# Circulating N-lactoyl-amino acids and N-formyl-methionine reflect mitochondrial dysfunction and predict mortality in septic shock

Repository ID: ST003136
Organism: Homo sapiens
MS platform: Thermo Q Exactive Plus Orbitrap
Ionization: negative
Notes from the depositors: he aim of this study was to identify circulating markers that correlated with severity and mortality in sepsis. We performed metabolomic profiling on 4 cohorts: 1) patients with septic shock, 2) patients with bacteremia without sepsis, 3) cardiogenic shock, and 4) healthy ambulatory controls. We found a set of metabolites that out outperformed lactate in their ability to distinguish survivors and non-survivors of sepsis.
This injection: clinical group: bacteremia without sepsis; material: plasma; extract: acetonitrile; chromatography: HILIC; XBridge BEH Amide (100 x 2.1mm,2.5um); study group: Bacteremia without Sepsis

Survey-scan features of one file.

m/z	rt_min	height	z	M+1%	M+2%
230.017	5.29	1.1e5	-	-	-
343.995	5.29	1.0e5	-	-	-
345.069	5.29	9.1e4	-	-	-
97.005	5.29	9.0e4	-	-	-
187.098	5.29	8.7e4	-	-	-
225.088	5.29	8.4e4	-	-	-
256.237	5.29	7.2e4	-	-	-
115.059	5.29	4.5e4	-	-	-
266.946	5.31	4.2e5	-	-	-
224.980	5.31	3.6e5	-	-	-
134.895	5.31	3.2e5	-	-	-
200.986	5.31	2.4e5	-	-	-
87.020	5.31	1.6e5	-	-	-
209.067	5.31	1.5e5	-	-	-
122.000	5.31	1.3e5	-	-	-
199.011	5.31	1.1e5	-	-	-
129.029	5.31	3.8e4	-	-	-
82.954	5.33	6.4e5	-	-	-
191.020	5.33	4.3e5	-	-	-
328.103	5.33	4.0e5	-	-	-
278.981	5.33	3.4e5	-	-	-
147.030	5.33	2.8e5	-	-	-
167.094	5.33	2.5e5	-	-	-
293.115	5.33	2.3e5	-	-	-
211.028	5.33	2.0e5	-	-	-
312.823	5.33	8.5e4	-	-	-
115.051	5.33	4.2e4	-	-	-
127.040	5.33	4.1e4	-	-	-
159.066	5.33	3.8e4	-	-	-
94.005	5.33	3.6e4	-	-	-
160.062	5.35	5.8e5	-	-	-
575.021	5.35	5.1e5	-	-	-
337.095	5.35	1.6e5	-	-	-
157.087	5.35	4.7e4	-	-	-
159.077	5.37	4.3e5	-	-	-
219.052	5.37	3.0e5	-	-	-
157.062	5.37	2.8e5	-	-	-
188.023	5.37	1.8e5	-	-	-
142.992	5.37	1.4e5	-	-	-
130.008	5.37	8.8e4	-	-	-
96.970	5.37	6.9e4	-	-	-
394.136	5.39	6.6e5	-	-	-
590.995	5.39	4.6e5	1	23	23
236.861	5.39	3.0e5	-	-	-
141.067	5.39	1.0e5	-	-	-
123.009	5.39	9.5e4	-	-	-
628.951	5.39	6.1e4	-	-	-
79.958	5.39	5.8e4	-	-	-
726.928	5.39	5.2e4	-	-	-
145.051	5.39	5.1e4	-	-	-
225.062	5.41	1.7e5	-	-	-
264.073	5.41	1.3e5	-	-	-
84.009	5.41	1.2e5	-	-	-
394.860	5.41	7.9e4	-	-	-
95.986	5.41	7.6e4	-	-	-
254.891	5.41	4.5e4	-	-	-
119.017	5.43	6.5e5	-	-	-
181.072	5.43	2.5e5	-	-	-
688.972	5.43	1.1e5	-	-	-
215.104	5.43	8.9e4	-	-	-
337.055	5.45	6.7e5	-	-	-
187.001	5.45	5.8e5	-	-	-
156.981	5.45	4.8e5	-	-	-
343.074	5.45	3.8e5	-	-	-
97.977	5.45	3.1e5	-	-	-
190.011	5.45	2.9e5	-	-	-
200.033	5.45	2.4e5	-	-	-
277.033	5.45	2.1e5	-	-	-
156.976	5.45	2.0e5	-	-	-
168.991	5.45	1.4e5	-	-	-
283.054	5.45	1.1e5	-	-	-
214.049	5.45	1.1e5	-	-	-
244.113	5.45	1.1e5	-	-	-
435.031	5.45	1.1e5	-	-	-
295.906	5.45	8.6e4	-	-	-
441.051	5.45	8.3e4	-	-	-
742.778	5.45	7.3e4	-	-	-
356.923	5.45	5.5e4	-	-	-
137.036	5.45	4.4e4	-	-	-
336.971	5.47	6.3e5	-	-	-
490.857	5.47	6.3e5	-	-	-
550.878	5.47	5.1e5	-	-	-
132.946	5.47	4.3e5	-	-	-
238.994	5.47	4.3e5	-	-	-
434.948	5.47	3.9e5	-	-	-
454.900	5.47	2.3e5	-	-	-
492.855	5.47	2.1e5	-	-	-
532.925	5.47	1.8e5	-	-	-
160.968	5.47	1.6e5	-	-	-
122.960	5.47	8.5e4	-	-	-
258.964	5.47	8.5e4	-	-	-
436.946	5.47	8.0e4	-	-	-
394.896	5.47	6.8e4	-	-	-
824.724	5.47	6.3e4	-	-	-
113.000	5.47	5.7e4	-	-	-
588.834	5.49	7.2e5	1	17	41
452.902	5.49	5.7e5	-	-	-
744.853	5.49	5.4e5	1	16	57
784.788	5.49	4.9e5	1	15	54
338.929	5.49	4.6e5	-	-	-
